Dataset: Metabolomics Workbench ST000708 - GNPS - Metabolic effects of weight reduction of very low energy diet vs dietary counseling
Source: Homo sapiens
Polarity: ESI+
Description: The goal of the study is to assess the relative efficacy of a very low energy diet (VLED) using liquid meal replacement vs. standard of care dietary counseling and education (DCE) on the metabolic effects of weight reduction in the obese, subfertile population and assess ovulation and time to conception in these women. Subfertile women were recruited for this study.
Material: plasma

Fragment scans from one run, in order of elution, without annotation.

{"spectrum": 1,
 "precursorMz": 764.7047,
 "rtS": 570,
 "ions": {"465.3940": 0.58, "467.4088": 1.00, "491.4077": 0.53, "493.4238": 0.61, "519.4382": 0.65, "521.4548": 0.40, "547.4706": 0.86, "549.4825": 0.06, "575.5029": 0.62, "747.6476": 0.07}}

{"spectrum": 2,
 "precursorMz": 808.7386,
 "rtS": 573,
 "ions": {"88.1128": 0.19, "184.0733": 0.05, "521.4587": 0.01, "523.4831": 0.02, "549.4826": 0.06, "551.5057": 0.06, "577.5189": 0.07, "625.5197": 0.04, "749.4948": 0.04, "808.7319": 1.00}}

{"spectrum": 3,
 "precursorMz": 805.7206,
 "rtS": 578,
 "ions": {"59.0627": 0.20, "491.4045": 0.31, "508.4536": 0.79, "562.4825": 0.27, "745.6201": 0.21, "746.4679": 0.57, "787.6575": 0.45, "787.7856": 0.30, "788.6774": 0.32, "795.6511": 1.00}}

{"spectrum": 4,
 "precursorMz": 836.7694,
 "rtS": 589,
 "ions": {"88.1133": 0.31, "523.4732": 0.02, "549.4829": 0.05, "551.4971": 0.01, "563.4680": 0.01, "575.5020": 0.04, "577.5182": 0.13, "605.5383": 0.01, "819.7032": 0.01, "836.7638": 1.00}}

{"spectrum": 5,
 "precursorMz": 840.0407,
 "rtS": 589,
 "ions": {"88.1131": 1.00, "89.1136": 0.33, "89.1219": 0.10, "551.4860": 0.25, "551.5109": 0.17, "579.5266": 0.13, "580.5351": 0.17, "606.6009": 0.09, "615.9005": 0.26}}

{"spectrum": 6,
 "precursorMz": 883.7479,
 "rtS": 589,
 "ions": {"585.4786": 0.03, "586.4875": 0.05, "586.5132": 0.03, "603.4939": 0.02, "798.6548": 0.24, "866.7100": 0.04, "866.7349": 0.03, "873.6632": 0.03, "873.6925": 0.04, "883.7436": 1.00}}

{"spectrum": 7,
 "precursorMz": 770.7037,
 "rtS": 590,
 "ions": {"469.4172": 0.16, "470.4151": 0.13, "494.4363": 0.07, "495.4349": 0.11, "496.4468": 0.16, "497.4320": 0.15, "553.4995": 0.14, "580.5314": 0.06, "581.5333": 0.11, "770.7068": 1.00}}

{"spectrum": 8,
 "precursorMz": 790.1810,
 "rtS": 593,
 "ions": {"184.0641": 0.05, "184.0749": 0.33, "185.0733": 0.06, "517.4339": 0.65, "551.4680": 0.38, "551.5060": 1.00, "756.5900": 0.28, "772.5600": 0.23}}

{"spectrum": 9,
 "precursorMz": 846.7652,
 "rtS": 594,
 "ions": {"546.4592": 0.16, "547.4675": 0.47, "548.4742": 1.00, "549.4778": 0.94, "573.4816": 0.28, "574.4904": 0.58, "575.4930": 0.67, "600.5059": 0.40, "601.5084": 0.58, "829.7187": 0.69}}

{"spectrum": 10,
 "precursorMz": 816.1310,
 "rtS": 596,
 "ions": {"184.0732": 1.00, "495.4265": 0.29, "495.4548": 0.12, "517.4306": 0.12, "543.4254": 0.24, "551.4890": 0.25, "577.5021": 0.31, "577.5163": 0.31, "577.5327": 0.22, "579.5207": 0.19}}

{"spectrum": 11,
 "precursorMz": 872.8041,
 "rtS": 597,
 "ions": {"573.4825": 0.36, "574.4907": 0.89, "575.4931": 1.00, "576.5039": 0.24, "577.5069": 0.32, "598.4850": 0.18, "599.4955": 0.36, "600.5062": 0.48, "601.5082": 0.61, "855.7288": 0.83}}

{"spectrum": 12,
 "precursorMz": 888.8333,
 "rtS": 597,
 "ions": {"88.1132": 0.03, "575.5001": 0.06, "577.5170": 1.00, "615.4952": 0.05, "871.7375": 0.19}}

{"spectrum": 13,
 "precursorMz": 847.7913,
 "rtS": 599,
 "ions": {"548.4706": 0.76, "549.4783": 0.85, "550.4836": 1.00, "551.4949": 0.42, "574.4863": 0.53, "575.4946": 0.39, "576.4994": 0.51, "601.5106": 0.53, "602.5115": 0.61, "830.7219": 0.84}}

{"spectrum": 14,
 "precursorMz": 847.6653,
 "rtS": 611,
 "ions": {"547.4709": 0.40, "548.4742": 0.65, "549.4857": 0.69, "550.4888": 0.98, "573.4861": 0.64, "574.4894": 1.00, "575.5020": 0.45, "576.5046": 0.76, "602.5215": 0.70, "830.7297": 0.45}}

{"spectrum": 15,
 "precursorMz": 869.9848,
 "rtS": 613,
 "ions": {"535.4772": 0.64, "537.4883": 0.90, "547.4750": 0.32, "549.5100": 0.23, "561.4838": 0.49, "561.5156": 0.19, "563.4950": 0.38, "575.4835": 0.20, "575.5062": 1.00, "589.5126": 0.20}}

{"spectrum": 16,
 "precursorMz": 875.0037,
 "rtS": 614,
 "ions": {"574.4908": 0.34, "575.4985": 0.70, "576.5052": 0.91, "577.5092": 1.00, "578.5218": 0.27, "579.5244": 0.29, "599.5031": 0.24, "600.5057": 0.76, "601.5098": 0.93, "857.7486": 0.90}}

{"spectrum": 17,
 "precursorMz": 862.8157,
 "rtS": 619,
 "ions": {"562.4896": 0.47, "563.4982": 1.00, "564.5035": 0.68, "565.5100": 0.81, "577.5099": 0.38, "588.5055": 0.35, "589.5103": 0.50, "602.5208": 0.42, "603.5242": 0.69, "845.7455": 0.35}}

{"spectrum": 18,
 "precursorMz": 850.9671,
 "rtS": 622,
 "ions": {"549.4852": 0.26, "550.4902": 0.57, "551.4948": 0.70, "552.5053": 0.50, "553.5089": 0.51, "575.5029": 0.33, "576.5053": 0.87, "577.5087": 1.00, "578.5205": 0.32, "579.5238": 0.37}}

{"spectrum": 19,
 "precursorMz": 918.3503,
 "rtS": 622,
 "ions": {"612.8856": 0.11, "613.8915": 0.99, "614.8954": 0.12, "918.3519": 1.00}}

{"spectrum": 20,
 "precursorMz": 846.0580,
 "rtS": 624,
 "ions": {"537.4904": 1.00, "537.5248": 0.33, "549.5038": 0.40, "563.4838": 0.40, "563.5030": 0.30, "565.5352": 0.50, "575.4922": 0.20, "575.5142": 0.31, "603.5123": 0.21, "828.7857": 0.37}}

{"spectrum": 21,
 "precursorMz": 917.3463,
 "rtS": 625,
 "ions": {"611.8801": 0.13, "612.8848": 0.92, "613.8916": 0.66, "614.8954": 0.09, "917.3443": 1.00}}

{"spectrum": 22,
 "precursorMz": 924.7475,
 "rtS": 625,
 "ions": {"269.2278": 0.07, "287.2379": 0.11, "577.5188": 0.32, "603.5349": 1.00, "605.5500": 0.07, "623.5031": 0.30, "625.5186": 0.27, "627.5344": 0.28, "651.5351": 0.11, "907.7737": 0.38}}

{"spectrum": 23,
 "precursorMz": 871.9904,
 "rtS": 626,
 "ions": {"549.5143": 0.51, "574.4739": 0.29, "576.5165": 0.35, "577.5319": 0.40, "589.5109": 0.35, "591.5124": 0.47, "591.5450": 0.41, "601.5474": 1.00, "835.8892": 0.28, "854.7093": 0.42}}

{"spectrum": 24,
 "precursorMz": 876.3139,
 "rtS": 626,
 "ions": {"575.5038": 0.42, "576.5075": 0.91, "577.5158": 0.91, "578.5226": 0.87, "579.5257": 0.38, "601.5203": 0.37, "602.5236": 1.00, "603.5292": 0.63, "858.7632": 0.13, "859.7682": 0.14}}

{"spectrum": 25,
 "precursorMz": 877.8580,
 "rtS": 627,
 "ions": {"575.4997": 0.07, "576.5067": 0.24, "577.5150": 0.72, "578.5197": 1.00, "579.5256": 0.37, "580.5298": 0.29, "602.5223": 0.20, "603.5284": 0.57, "604.5349": 0.76, "860.7705": 0.17}}

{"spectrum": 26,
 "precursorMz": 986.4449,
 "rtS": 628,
 "ions": {"88.1147": 1.00, "89.1200": 0.05, "102.1284": 0.81, "103.1286": 0.14, "590.5295": 0.09}}

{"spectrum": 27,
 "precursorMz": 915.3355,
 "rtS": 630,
 "ions": {"601.5164": 0.08, "602.5167": 0.07, "610.8730": 0.28, "611.8763": 0.28, "612.8842": 0.19, "615.5369": 0.11, "616.5466": 0.09, "617.5439": 0.07, "618.5494": 0.09, "915.3310": 1.00}}

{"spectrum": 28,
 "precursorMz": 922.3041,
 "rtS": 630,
 "ions": {"88.1137": 0.23, "89.1156": 0.04, "577.5447": 0.02, "578.5255": 0.08, "613.8619": 0.01, "616.8822": 0.03, "616.9029": 0.02, "649.5209": 0.06, "790.0051": 0.03, "922.3120": 1.00}}

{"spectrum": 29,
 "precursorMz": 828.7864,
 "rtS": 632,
 "ions": {"525.4802": 0.04, "526.4789": 0.04, "551.5002": 0.04, "552.5088": 0.11, "553.5071": 0.32, "554.5104": 0.39, "555.5128": 0.28, "581.5364": 0.03, "582.5420": 0.05, "828.7816": 1.00}}

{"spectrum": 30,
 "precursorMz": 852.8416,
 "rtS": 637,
 "ions": {"523.4711": 0.05, "550.4891": 0.09, "551.5006": 0.30, "552.5063": 0.52, "553.5098": 0.53, "577.5180": 0.22, "578.5217": 0.77, "579.5259": 1.00, "581.5393": 0.05, "607.5559": 0.11}}
